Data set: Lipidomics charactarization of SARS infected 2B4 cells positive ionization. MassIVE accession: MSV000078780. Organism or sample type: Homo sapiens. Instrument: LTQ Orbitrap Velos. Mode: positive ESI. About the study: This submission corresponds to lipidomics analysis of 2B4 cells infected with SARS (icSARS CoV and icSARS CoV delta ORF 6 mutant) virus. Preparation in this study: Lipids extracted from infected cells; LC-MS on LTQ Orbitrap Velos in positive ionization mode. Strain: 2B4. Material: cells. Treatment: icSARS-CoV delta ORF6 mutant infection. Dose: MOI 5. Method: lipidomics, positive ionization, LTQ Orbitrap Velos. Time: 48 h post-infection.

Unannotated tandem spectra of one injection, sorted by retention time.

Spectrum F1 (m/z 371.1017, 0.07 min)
285.0093 : 100 / 355.0697 : 40 / 91.0574 : 15 / 268.9783 : 7 / 149.0447 : 6 / 266.9986 : 6 / 299.0613 : 5 / 325.3290 : 5
281.0498 : 4 / 200.8627 : 3 / 310.3097 : 3 / 328.0802 : 3 / 301.0594 : 3 / 167.0552 : 3 / 151.0416 : 2

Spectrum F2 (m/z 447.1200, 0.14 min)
174.9380 : 100 / 361.0253 : 47 / 261.0736 : 21 / 343.0157 : 21 / 158.9637 : 16 / 104.9922 : 15 / 175.0341 : 15 / 200.8632 : 13
429.1016 : 11 / 149.0450 : 10 / 128.9536 : 9 / 360.0288 : 9 / 327.2881 : 9 / 186.9951 : 8 / 328.8831 : 6 / 243.8115 : 6
389.1194 : 5 / 411.2521 : 5 / 151.0428 : 4 / 359.0282 : 4 / 187.0959 : 4 / 312.2888 : 4 / 250.9426 : 4 / 341.0154 : 4
282.9471 : 4 / 175.0718 : 4 / 133.0858 : 4 / 241.1039 : 3 / 378.7256 : 3 / 401.9588 : 3 / 108.9133 : 3 / 129.8802 : 3
172.1037 : 3 / 158.9472 : 2 / 91.0564 : 2

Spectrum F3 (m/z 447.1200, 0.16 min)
431.0893 : 100 / 174.8868 : 31 / 289.0196 : 12 / 364.9559 : 9 / 141.0569 : 9 / 310.9507 : 7 / 429.2092 : 7 / 148.9598 : 7
343.0142 : 5 / 430.1781 : 4 / 386.9827 : 3 / 303.2242 : 3 / 307.1088 : 3 / 275.0931 : 3 / 327.2352 : 3 / 85.0461 : 2
428.4730 : 2 / 98.9779 : 2

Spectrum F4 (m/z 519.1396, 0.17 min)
322.8670 : 100 / 301.2114 : 88 / 246.0371 : 68 / 133.0856 : 30 / 104.9925 : 23 / 300.8852 : 20 / 244.0380 : 15 / 314.0996 : 15
136.9401 : 14 / 382.8319 : 14 / 340.9189 : 11 / 158.9638 : 10 / 261.0724 : 9 / 245.0408 : 9 / 128.9534 : 9 / 177.1118 : 8
400.8477 : 7 / 247.0023 : 7 / 177.9741 : 7 / 490.1037 : 6 / 186.9955 : 6 / 491.0853 : 6 / 240.9175 : 5

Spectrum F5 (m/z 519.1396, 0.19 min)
507.3519 : 100 / 501.4193 : 42 / 458.8499 : 33 / 383.1009 : 30 / 500.6067 : 21 / 503.1439 : 16 / 510.5900 : 15 / 436.9861 : 13
502.3411 : 11 / 281.0814 : 11 / 512.8853 : 10 / 483.3834 : 9 / 508.1031 : 9 / 460.9686 : 8 / 509.5792 : 8 / 474.3857 : 6
460.1315 : 6 / 355.0052 : 5 / 246.9717 : 5 / 405.0155 : 5 / 482.4008 : 5 / 475.1833 : 4 / 484.2381 : 4 / 301.1060 : 4
340.9545 : 4 / 498.2304 : 4 / 376.4537 : 4 / 425.2212 : 4 / 380.9609 : 4 / 513.5856 : 4 / 492.4259 : 4 / 432.8683 : 3
387.1371 : 3 / 495.9566 : 3 / 477.0218 : 3 / 382.1133 : 3

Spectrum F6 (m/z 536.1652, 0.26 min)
299.0615 : 100 / 281.0509 : 62 / 149.0448 : 53 / 344.9763 : 34 / 167.0553 : 18 / 359.0284 : 13 / 415.0362 : 12 / 221.0844 : 9
223.0635 : 7 / 341.0174 : 7 / 225.0427 : 6 / 239.0949 : 6 / 326.9651 : 5 / 91.0575 : 4 / 520.9174 : 3 / 283.0292 : 3
267.2681 : 3 / 517.2811 : 2 / 355.0704 : 2

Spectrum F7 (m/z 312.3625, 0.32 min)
294.1140 : 100 / 295.0944 : 71 / 270.8294 : 35 / 267.1411 : 34 / 183.1104 : 26 / 253.0323 : 22 / 250.0524 : 22 / 239.1512 : 19
276.1577 : 18 / 238.1184 : 15 / 277.1364 : 15 / 268.1165 : 14 / 256.2915 : 13 / 270.1902 : 12 / 269.1275 : 11 / 180.8670 : 11
252.1109 : 10 / 284.3151 : 9 / 283.1539 : 7 / 218.9937 : 7 / 119.9964 : 7 / 271.8978 : 6 / 242.1796 : 5 / 198.1517 : 5
214.1759 : 5 / 165.1586 : 5 / 257.2424 : 4 / 211.0656 : 4 / 254.0442 : 4 / 102.1132 : 4 / 297.0981 : 4 / 232.9163 : 4
218.0161 : 4 / 193.9398 : 4 / 184.1004 : 4 / 233.8199 : 4

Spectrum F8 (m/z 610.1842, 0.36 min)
355.0698 : 100 / 285.0094 : 34 / 221.0842 : 29 / 299.0614 : 19 / 239.0949 : 14 / 281.0508 : 13 / 149.0448 : 11 / 400.9842 : 10
418.9951 : 7 / 415.0372 : 7 / 283.2631 : 7 / 344.9752 : 6 / 167.0559 : 4 / 91.0576 : 3 / 225.0438 : 2

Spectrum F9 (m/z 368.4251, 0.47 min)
350.1512 : 100 / 351.1245 : 74 / 333.1430 : 22 / 368.4231 : 18 / 324.2055 : 17 / 332.1830 : 14 / 281.0369 : 11 / 359.8460 : 10
327.1186 : 9 / 352.1060 : 8 / 308.1349 : 8 / 340.1021 : 8 / 325.0445 : 7 / 322.1213 : 7 / 326.0285 : 7 / 309.0975 : 7
306.0859 : 6 / 323.1184 : 6 / 359.0482 : 5 / 171.1107 : 4 / 307.1438 : 4 / 310.1867 : 4 / 269.1976 : 4 / 305.2015 : 4
315.2352 : 4 / 341.1567 : 3 / 311.1182 : 3 / 268.1671 : 3 / 223.1699 : 3 / 285.9613 : 3 / 289.2354 : 3 / 296.1001 : 3
254.0393 : 3 / 271.1660 : 3 / 256.0188 : 3 / 295.0976 : 3

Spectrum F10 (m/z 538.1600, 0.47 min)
299.0615 : 100 / 301.0585 : 98 / 149.0450 : 83 / 300.0623 : 65 / 281.0507 : 59 / 417.0352 : 57 / 283.0479 : 56 / 282.0513 : 38
133.0859 : 35 / 521.9175 : 35 / 519.2971 : 29 / 346.9741 : 28 / 167.0547 : 28 / 361.0251 : 22 / 520.9107 : 21 / 460.9486 : 19
151.0414 : 17 / 416.0365 : 17 / 344.9779 : 16 / 345.9760 : 13 / 359.0269 : 12 / 241.8475 : 11 / 477.2877 : 11 / 95.0864 : 10
289.1292 : 10 / 347.0515 : 10 / 343.0113 : 9 / 307.1854 : 9 / 407.2049 : 9 / 243.2924 : 8 / 421.7585 : 8

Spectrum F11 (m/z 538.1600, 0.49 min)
521.1852 : 100 / 520.3010 : 68 / 519.3248 : 42 / 505.1063 : 29 / 526.6024 : 22 / 529.0639 : 19 / 494.3084 : 10 / 503.2316 : 9
283.0532 : 9 / 529.8365 : 9 / 281.0121 : 8 / 502.2235 : 8 / 493.3722 : 8 / 477.2742 : 7 / 478.2854 : 6 / 282.0496 : 6
501.1912 : 6 / 528.1526 : 5 / 475.2545 : 4 / 522.2513 : 4 / 495.2307 : 4 / 508.1178 : 3 / 504.0550 : 3 / 484.3776 : 3
511.7554 : 3 / 425.2495 : 3 / 476.2543 : 3 / 506.1466 : 3 / 485.3670 : 3 / 510.3678 : 3 / 517.0536 : 3 / 421.2338 : 3
467.3030 : 3 / 491.5229 : 3 / 466.3061 : 3 / 353.1060 : 3

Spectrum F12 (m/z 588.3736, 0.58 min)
553.3307 : 100 / 571.3068 : 77 / 570.3168 : 75 / 579.5938 : 43 / 399.1903 : 37 / 535.3130 : 17 / 575.4203 : 16 / 552.5021 : 15
383.2354 : 14 / 576.7044 : 13 / 588.3655 : 12 / 544.2754 : 10 / 528.2397 : 9 / 381.1610 : 8 / 227.0680 : 7 / 529.3026 : 6
578.5732 : 6 / 425.3596 : 5 / 441.3872 : 5 / 526.1778 : 4 / 413.3091 : 4 / 400.1637 : 4 / 475.3031 : 4 / 542.2725 : 3
458.3850 : 3 / 545.3772 : 3 / 457.4240 : 3 / 530.3392 : 3 / 343.1961 : 3 / 527.1225 : 3 / 543.3035 : 3 / 557.5366 : 3
565.9236 : 3 / 524.4407 : 3 / 534.2751 : 3 / 561.3485 : 3

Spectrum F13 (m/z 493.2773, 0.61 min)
475.2692 : 100 / 484.0802 : 52 / 476.2663 : 37 / 484.8789 : 20 / 457.2987 : 16 / 482.2994 : 12 / 449.1779 : 11 / 433.2001 : 10
474.3163 : 9 / 447.2863 : 8 / 448.3320 : 7 / 458.3184 : 7 / 481.1489 : 6 / 435.2961 : 6 / 395.2874 : 5 / 470.9296 : 5
465.2185 : 5 / 379.2702 : 5 / 440.3039 : 5 / 439.3427 : 5 / 463.4727 : 5 / 415.3189 : 5 / 333.2035 : 5 / 321.2333 : 4
434.1462 : 4 / 431.4150 : 4 / 404.1015 : 4 / 421.4288 : 4 / 283.3304 : 4 / 413.0010 : 4 / 450.1721 : 4 / 430.2873 : 4
357.1216 : 4 / 407.2241 : 3 / 297.1138 : 3 / 487.0862 : 3

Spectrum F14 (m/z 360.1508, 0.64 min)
342.1898 : 100 / 343.1029 : 34 / 316.1495 : 21 / 324.2750 : 19 / 325.1286 : 13 / 350.8219 : 12 / 307.2315 : 9 / 300.1919 : 8
341.1509 : 7 / 301.2620 : 6 / 332.3659 : 6 / 226.1403 : 6 / 304.0592 : 6 / 283.1054 : 5 / 279.2192 : 5 / 298.0366 : 4
286.1548 : 4 / 288.2081 : 3 / 287.2114 : 3 / 306.2758 : 3 / 271.2030 : 3 / 318.1389 : 3 / 330.3010 : 3 / 302.2170 : 3
337.7686 : 3 / 231.2666 : 3 / 206.1428 : 3 / 344.0432 : 3 / 296.2014 : 3 / 254.1092 : 3 / 224.1283 : 3 / 297.2209 : 3
285.1289 : 3 / 315.2088 : 3 / 204.0359 : 3 / 251.1488 : 2

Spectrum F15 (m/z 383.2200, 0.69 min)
365.2169 : 100 / 366.2377 : 23 / 323.2166 : 20 / 347.2511 : 11 / 364.3097 : 9 / 341.2241 : 9 / 337.1605 : 8 / 263.0638 : 7
339.0673 : 7 / 373.7593 : 7 / 327.0973 : 6 / 309.1723 : 5 / 374.7366 : 5 / 348.1787 : 5 / 155.0471 : 5 / 378.0312 : 4
320.0700 : 4 / 322.1140 : 4 / 355.1802 : 4 / 255.1971 : 4 / 273.2500 : 4 / 293.1659 : 4 / 226.9512 : 4 / 209.1570 : 4
253.1443 : 4 / 353.2006 : 3 / 325.2077 : 3 / 303.1205 : 3 / 356.0842 : 3 / 109.1276 : 3 / 246.0547 : 3 / 199.0800 : 3
291.2017 : 3 / 245.1269 : 3 / 281.2213 : 3 / 283.2557 : 3

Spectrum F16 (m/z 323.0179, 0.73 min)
305.1513 : 100 / 304.2421 : 23 / 306.0033 : 19 / 288.0552 : 16 / 287.2318 : 14 / 263.1524 : 7 / 286.1596 : 6 / 249.0925 : 5
295.1625 : 5 / 210.9752 : 5 / 261.2422 : 5 / 239.1226 : 5 / 277.1181 : 5 / 210.0562 : 5 / 212.8924 : 4 / 236.1507 : 4
267.1375 : 4 / 237.1753 : 4 / 186.9005 : 4 / 259.2248 : 3 / 189.1247 : 3 / 181.0217 : 3 / 225.0893 : 3 / 279.1351 : 3
221.0900 : 3 / 292.6914 : 3 / 265.1697 : 2 / 177.0825 : 2 / 223.2445 : 2 / 122.9813 : 2 / 170.9969 : 2 / 281.9255 : 2
253.1542 : 2 / 281.1725 : 2 / 155.0972 : 2 / 147.1531 : 2

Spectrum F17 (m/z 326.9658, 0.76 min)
250.9418 : 100 / 309.1760 : 23 / 308.1882 : 12 / 174.9296 : 10 / 267.2775 : 7 / 253.1241 : 7 / 132.9639 : 6 / 310.1126 : 5
299.2187 : 3 / 177.1226 : 3 / 251.7809 : 3 / 271.1967 : 3 / 297.0285 : 3 / 239.1518 : 3 / 265.1200 : 2 / 221.1257 : 2
283.1466 : 2

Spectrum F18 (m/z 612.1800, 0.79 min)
357.0671 : 100 / 355.0693 : 67 / 356.0701 : 39 / 221.0843 : 32 / 285.0094 : 30 / 287.0075 : 22 / 149.0448 : 19 / 299.0606 : 17
223.0811 : 15 / 239.0949 : 15 / 402.9838 : 15 / 286.0093 : 14 / 301.0581 : 13 / 300.0607 : 9 / 281.0533 : 9 / 91.0577 : 9
167.0557 : 8 / 283.0496 : 7 / 282.0509 : 6 / 420.9877 : 6 / 241.0876 : 6 / 133.0863 : 6 / 222.0859 : 5 / 270.9763 : 5
595.9506 : 5 / 417.0372 : 5 / 283.2626 : 5 / 534.9792 : 5 / 151.0427 : 5 / 345.9807 : 4 / 503.2057 : 4 / 302.8720 : 4
344.9805 : 4 / 417.6539 : 4 / 543.0991 : 4 / 284.2668 : 4

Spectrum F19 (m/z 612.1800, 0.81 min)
357.0365 : 100 / 355.0600 : 49 / 600.8297 : 42 / 356.0317 : 32 / 595.3294 : 23 / 594.3754 : 22 / 579.1912 : 10 / 593.4811 : 8
283.1581 : 7 / 373.1757 : 6 / 576.3553 : 6 / 602.9447 : 6 / 309.2657 : 5 / 596.3262 : 4 / 371.2057 : 4 / 559.3637 : 4
577.3313 : 3 / 503.8350 : 3 / 505.1008 : 3 / 267.0823 : 3 / 223.1036 : 3 / 281.1149 : 3 / 567.7618 : 3 / 358.2661 : 3
222.0424 : 3 / 591.3000 : 3 / 552.2568 : 3 / 372.1110 : 3 / 417.1798 : 3 / 586.2511 : 3 / 268.9308 : 2 / 221.0753 : 2
282.0439 : 2 / 568.3707 : 2 / 491.1378 : 2 / 571.5939 : 2

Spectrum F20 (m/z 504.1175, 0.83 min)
486.3922 : 100 / 487.3404 : 90 / 485.5366 : 78 / 282.0957 : 50 / 495.0966 : 34 / 495.8492 : 30 / 469.3304 : 28 / 468.3717 : 25
281.0023 : 25 / 459.5452 : 18 / 443.2986 : 12 / 428.0843 : 12 / 461.8301 : 12 / 416.1447 : 12 / 460.3604 : 11 / 374.8673 : 11
442.3742 : 10 / 377.2569 : 10 / 411.0658 : 8 / 450.3896 : 8 / 108.0246 : 8 / 467.2607 : 7 / 444.9945 : 7 / 462.8464 : 6
373.3504 : 6 / 205.1517 : 6 / 406.2858 : 5 / 475.0235 : 5 / 451.5124 : 5 / 488.2732 : 5 / 331.1367 : 5 / 444.1367 : 5
378.8865 : 5 / 425.4735 : 5 / 483.2057 : 5 / 415.1253 : 5

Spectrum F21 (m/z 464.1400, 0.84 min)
241.8121 : 100 / 404.9389 : 66 / 243.8117 : 35 / 376.7262 : 19 / 374.1992 : 19 / 105.1427 : 18 / 308.8129 : 16 / 170.9022 : 16
417.6857 : 15

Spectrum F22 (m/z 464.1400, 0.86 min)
447.1065 : 100 / 446.1554 : 77 / 419.9827 : 14 / 404.2825 : 11 / 447.8236 : 9 / 429.3011 : 9 / 428.4856 : 8 / 420.7415 : 7
452.9379 : 6 / 369.9402 : 4 / 458.8585 : 4 / 436.4390 : 4 / 423.8019 : 4 / 442.2869 : 4 / 434.2501 : 4 / 442.9568 : 3
392.3191 : 3 / 444.8774 : 3 / 391.4776 : 3 / 339.3889 : 3 / 375.3239 : 3 / 350.3572 : 3 / 422.9177 : 3 / 363.1638 : 3
402.3261 : 2 / 433.2369 : 2 / 349.1799 : 2 / 439.3683 : 2 / 298.3538 : 2 / 290.7635 : 2 / 441.2438 : 2 / 405.1644 : 2

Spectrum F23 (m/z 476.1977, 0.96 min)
459.1496 : 100 / 458.2634 : 19 / 369.0614 : 12 / 441.1008 : 7 / 467.1716 : 5 / 457.4032 : 5 / 459.8775 : 5 / 221.0994 : 4
434.3547 : 4 / 238.0690 : 4 / 295.1425 : 3 / 432.1821 : 3 / 416.3233 : 3 / 460.9332 : 2 / 439.7237 : 2 / 464.2929 : 2
445.8458 : 2

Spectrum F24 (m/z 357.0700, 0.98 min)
339.1789 : 100 / 268.9764 : 28 / 340.0739 : 22 / 338.3354 : 20 / 321.1877 : 19 / 245.1807 : 17 / 341.0089 : 15 / 297.1810 : 12
311.2431 : 12 / 267.1344 : 12 / 313.1497 : 11 / 265.2895 : 10 / 268.0298 : 10 / 283.3153 : 9 / 220.9894 : 7 / 329.1673 : 7
315.0494 : 7 / 327.0517 : 7 / 115.0869 : 7 / 133.0389 : 6 / 275.3333 : 6 / 297.9661 : 5 / 287.0341 : 5 / 312.3055 : 5
295.0266 : 5 / 261.2001 : 5 / 284.9868 : 4 / 329.9128 : 4 / 225.0819 : 4 / 210.0949 : 4 / 300.9696 : 4 / 281.0987 : 4
273.1628 : 4 / 185.0409 : 4 / 295.9981 : 4 / 183.0147 : 3

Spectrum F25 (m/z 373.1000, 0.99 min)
283.2630 : 100 / 239.8127 : 35 / 287.0060 : 25 / 284.2666 : 22 / 187.0966 : 19 / 357.0673 : 17 / 111.0443 : 8 / 311.2940 : 7
255.2322 : 7 / 91.0577 : 6 / 285.0118 : 5 / 286.0066 : 5 / 355.1248 : 4 / 270.9753 : 3 / 257.8165 : 3 / 257.8082 : 3
301.0630 : 3 / 129.0538 : 3 / 220.0584 : 2 / 175.1044 : 2 / 171.9502 : 2 / 171.0262 : 2 / 190.0417 : 2 / 96.9116 : 2

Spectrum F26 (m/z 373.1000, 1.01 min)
357.0064 : 100 / 283.1850 : 17 / 355.1729 : 14 / 356.0300 : 4 / 284.2213 : 4 / 354.4116 : 4 / 311.2539 : 3 / 337.2431 : 3

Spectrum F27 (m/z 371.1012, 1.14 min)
285.0092 : 100 / 355.0696 : 39 / 91.0575 : 14 / 268.2631 : 8 / 149.0447 : 8 / 268.9774 : 8 / 266.9980 : 6 / 299.0628 : 6
371.1061 : 4 / 325.3284 : 4 / 128.9530 : 4 / 111.0438 : 4 / 310.3096 : 4 / 106.0867 : 3 / 281.0549 : 3 / 151.0413 : 3
328.0779 : 3 / 241.8122 : 2 / 301.0585 : 2 / 167.0551 : 2 / 133.0862 : 2

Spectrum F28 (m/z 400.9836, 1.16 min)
400.9837 : 100 / 311.2946 : 18 / 283.2631 : 15 / 312.2977 : 4 / 284.2662 : 4 / 281.2484 : 2 / 128.9537 : 1 / 383.3268 : 1
384.9494 : 1 / 282.2769 : 1 / 107.0312 : 1 / 342.0762 : 1 / 171.9157 : 1 / 106.0209 : 1 / 358.1139 : 1

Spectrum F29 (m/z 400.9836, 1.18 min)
311.2668 : 100 / 283.1870 : 85 / 383.2467 : 84 / 300.1218 : 51 / 382.4729 : 33 / 301.1140 : 29 / 299.1480 : 26 / 312.3649 : 25
385.8637 : 23 / 284.2545 : 20 / 384.1203 : 20 / 365.3681 : 13 / 373.3294 : 11 / 281.2327 : 11 / 392.8517 : 10 / 198.9671 : 9
354.3918 : 8 / 357.1742 : 8 / 355.2790 : 8 / 341.1100 : 8 / 370.9400 : 7 / 255.1494 : 6 / 213.0483 : 6 / 296.3461 : 6
339.1826 : 6 / 226.9319 : 5 / 257.1162 : 5 / 386.6822 : 5 / 359.0709 : 5 / 384.9910 : 5 / 201.0860 : 5 / 345.2136 : 4
377.8384 : 4 / 327.1051 : 4 / 379.3072 : 4 / 392.0787 : 4

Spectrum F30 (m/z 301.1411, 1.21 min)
283.1783 : 100 / 284.1030 : 34 / 255.2178 : 26 / 240.2131 : 18 / 273.1908 : 17 / 227.1681 : 15 / 245.1510 : 12 / 269.1099 : 11
241.1517 : 11 / 256.7456 : 10 / 282.2258 : 9 / 219.0852 : 8 / 171.1412 : 8 / 258.8383 : 8 / 239.2152 : 7 / 199.1722 : 6
258.1240 : 6 / 226.1789 : 5 / 133.0788 : 5 / 209.0755 : 5 / 165.1213 : 5 / 243.2434 : 4 / 177.1340 : 4 / 187.0509 : 4
215.2730 : 4 / 207.0552 : 4 / 273.9702 : 4 / 293.0405 : 3 / 188.9752 : 3 / 173.0789 : 3 / 271.1781 : 3 / 201.0698 : 3
291.7208 : 3 / 270.2312 : 3 / 245.9969 : 3 / 230.2353 : 3

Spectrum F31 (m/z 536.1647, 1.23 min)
299.0614 : 100 / 281.0508 : 66 / 149.0447 : 43 / 415.0361 : 37 / 344.9763 : 24 / 359.0279 : 14 / 167.0552 : 14 / 221.0842 : 10
223.0635 : 9 / 341.0175 : 7 / 520.9172 : 6 / 239.0947 : 5 / 225.0428 : 3 / 326.9647 : 3 / 91.0575 : 2

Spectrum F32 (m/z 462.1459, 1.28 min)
445.1101 : 100 / 444.3565 : 22 / 443.4983 : 11 / 453.2109 : 5 / 453.9239 : 4 / 418.2257 : 4 / 445.8817 : 3 / 429.1122 : 3
402.4330 : 3 / 439.7047 : 3 / 440.3975 : 2

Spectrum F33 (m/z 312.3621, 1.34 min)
312.3622 : 100 / 243.8119 : 10 / 239.8123 : 2 / 267.2677 : 1 / 176.9418 : 1 / 261.8225 : 1 / 270.8234 : 1 / 300.9685 : 1

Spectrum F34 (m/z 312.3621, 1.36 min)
294.1299 : 100 / 295.1221 : 30 / 277.1766 : 18 / 270.9865 : 16 / 284.1540 : 13 / 267.1431 : 12 / 252.0743 : 11 / 183.2023 : 9
150.0757 : 6 / 269.2355 : 6 / 237.2157 : 6 / 131.1752 : 6 / 239.2459 : 5 / 284.9396 : 5 / 238.2594 : 5 / 196.9954 : 5
164.1496 : 5 / 268.1750 : 5 / 223.1008 : 5 / 276.2851 : 4 / 241.2562 : 4 / 228.0289 : 4 / 256.3233 : 4 / 266.1939 : 4
205.0702 : 4 / 171.0555 : 4 / 253.0279 : 4 / 143.1409 : 4 / 193.1472 : 3 / 280.7130 : 3 / 251.0249 : 3 / 212.0130 : 3
225.1113 : 3 / 272.7058 : 3 / 296.1887 : 3 / 158.0965 : 3

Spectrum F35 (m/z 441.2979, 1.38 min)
423.2737 : 100 / 424.1524 : 53 / 185.0404 : 31 / 422.6636 : 29 / 381.0973 : 23 / 432.8113 : 22 / 396.9174 : 20 / 432.0186 : 20
413.1514 : 19 / 255.1426 : 18 / 315.1884 : 16 / 399.3427 : 15 / 398.1509 : 13 / 405.1353 : 12 / 379.2971 : 11 / 341.3000 : 10
304.9280 : 9 / 406.3181 : 9 / 329.1079 : 8 / 387.2794 : 8 / 313.3482 : 8 / 128.9752 : 8 / 299.2124 : 8 / 414.0840 : 7
334.9341 : 7 / 369.3647 : 7 / 400.1610 : 7 / 395.3058 : 6 / 111.1043 : 6 / 327.0969 : 6 / 418.6802 : 6 / 325.0727 : 5
245.1671 : 5 / 318.0403 : 5 / 380.2257 : 5 / 183.1339 : 5

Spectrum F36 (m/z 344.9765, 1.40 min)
327.0732 : 100 / 326.0734 : 44 / 344.9722 : 41 / 317.0923 : 24 / 243.8126 : 24 / 283.2638 : 19 / 255.2314 : 16 / 313.2188 : 16
327.2326 : 14 / 268.9805 : 9 / 269.9799 : 9 / 96.9954 : 7 / 309.2195 : 7 / 339.7894 : 6 / 99.0977 : 6 / 264.8925 : 6
228.1404 : 6 / 211.1830 : 5 / 264.9448 : 5

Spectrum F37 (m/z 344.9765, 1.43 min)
327.0942 : 100 / 326.0914 : 13 / 328.8818 : 12 / 328.1070 : 7 / 315.0925 : 4 / 255.2353 : 4 / 283.3253 : 4 / 309.1896 : 4
313.2353 : 4 / 316.9401 : 2 / 303.0959 : 2 / 335.7638 : 2

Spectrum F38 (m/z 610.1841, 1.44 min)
355.0699 : 100 / 285.0094 : 36 / 221.0842 : 29 / 299.0614 : 21 / 239.0946 : 14 / 281.0507 : 12 / 400.9839 : 11 / 149.0447 : 11
415.0358 : 7 / 418.9936 : 7 / 344.9753 : 6 / 167.0551 : 4 / 91.0576 : 3 / 268.9778 : 3 / 225.0428 : 3

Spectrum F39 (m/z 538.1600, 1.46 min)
301.0588 : 100 / 149.0449 : 89 / 299.0615 : 86 / 283.0482 : 62 / 281.0509 : 55 / 346.9744 : 48 / 460.9509 : 43 / 521.9188 : 42
300.0627 : 40 / 167.0554 : 29 / 522.9160 : 27 / 282.0515 : 26 / 417.0332 : 24 / 151.0415 : 20 / 344.9750 : 20 / 361.0253 : 18
150.0437 : 12 / 345.9766 : 11 / 221.0850 : 11 / 328.9619 : 10 / 169.0526 : 10 / 225.0446 : 10 / 91.0573 : 8 / 223.0773 : 8
478.9561 : 7 / 239.0946 : 5 / 311.7957 : 5 / 462.9225 : 5 / 495.7082 : 4 / 415.0300 : 4 / 476.6944 : 4 / 258.9041 : 4
247.8948 : 3

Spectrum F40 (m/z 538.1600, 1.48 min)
521.1544 : 100 / 505.1320 : 39 / 520.2736 : 13 / 283.0447 : 13 / 281.0004 : 9 / 282.1230 : 5 / 519.5116 : 4 / 521.9573 : 3
529.6086 : 2
